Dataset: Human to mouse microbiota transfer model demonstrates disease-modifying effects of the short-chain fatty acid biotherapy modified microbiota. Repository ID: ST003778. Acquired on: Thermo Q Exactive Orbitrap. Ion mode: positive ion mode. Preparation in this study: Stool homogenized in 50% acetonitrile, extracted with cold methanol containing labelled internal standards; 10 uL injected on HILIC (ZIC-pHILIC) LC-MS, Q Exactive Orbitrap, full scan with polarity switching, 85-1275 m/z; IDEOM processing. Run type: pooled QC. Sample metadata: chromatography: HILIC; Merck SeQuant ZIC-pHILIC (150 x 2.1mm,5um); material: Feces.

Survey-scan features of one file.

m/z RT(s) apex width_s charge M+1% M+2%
226.9372 1091 2.4e5 52 - - -
260.9124 1094 1.7e5 58 - - -
212.0791 1095 1.8e5 6 - - -
340.3034 1096 2.9e5 63 - - -
340.1920 1096 2.1e5 27 - - -
212.0624 1096 1.6e5 27 - - -
102.1280 1098 5.4e5 42 - - -
375.2224 1109 5.0e5 15 - - -
497.3383 1110 2.9e5 146 - - -
340.3305 1110 2.5e5 11 - - -
212.1304 1110 2.2e5 8 - - -
340.1782 1110 1.4e5 10 - - -
188.6180 1111 3.2e5 14 - - -
340.2943 1112 2.2e5 16 - - -
212.1125 1112 2.0e5 22 - - -
378.0592 1117 2.7e5 13 - - -
356.0765 1118 1.4e6 14 1 15 -
340.2043 1119 1.5e5 15 - - -
284.8698 1120 2.0e5 36 - - -
223.9456 1121 2.5e5 60 - - -
238.8887 1121 2.1e5 86 - - -
303.9026 1121 1.7e5 30 - - -
453.2784 1121 1.6e5 61 - - -
340.3277 1122 2.3e5 11 - - -
212.1290 1122 2.2e5 11 - - -
340.8285 1122 1.9e5 24 - - -
277.1999 1123 3.8e5 268 - - -
682.5229 1124 1.6e5 11 - - -
199.9308 1124 2.1e5 35 - - -
236.9859 1124 1.6e5 43 - - -
218.9753 1126 5.1e5 33 - - -
106.0865 1126 3.1e5 39 - - -
260.0018 1126 2.9e5 22 - - -
180.8951 1126 1.7e5 56 - - -
164.9211 1127 6.7e5 74 - - -
177.0553 1127 1.6e5 125 - - -
221.0085 1127 1.5e5 34 - - -
177.9489 1127 1.4e5 12 - - -
382.8384 1129 1.7e5 9 - - -
262.8880 1130 4.4e5 28 - - -
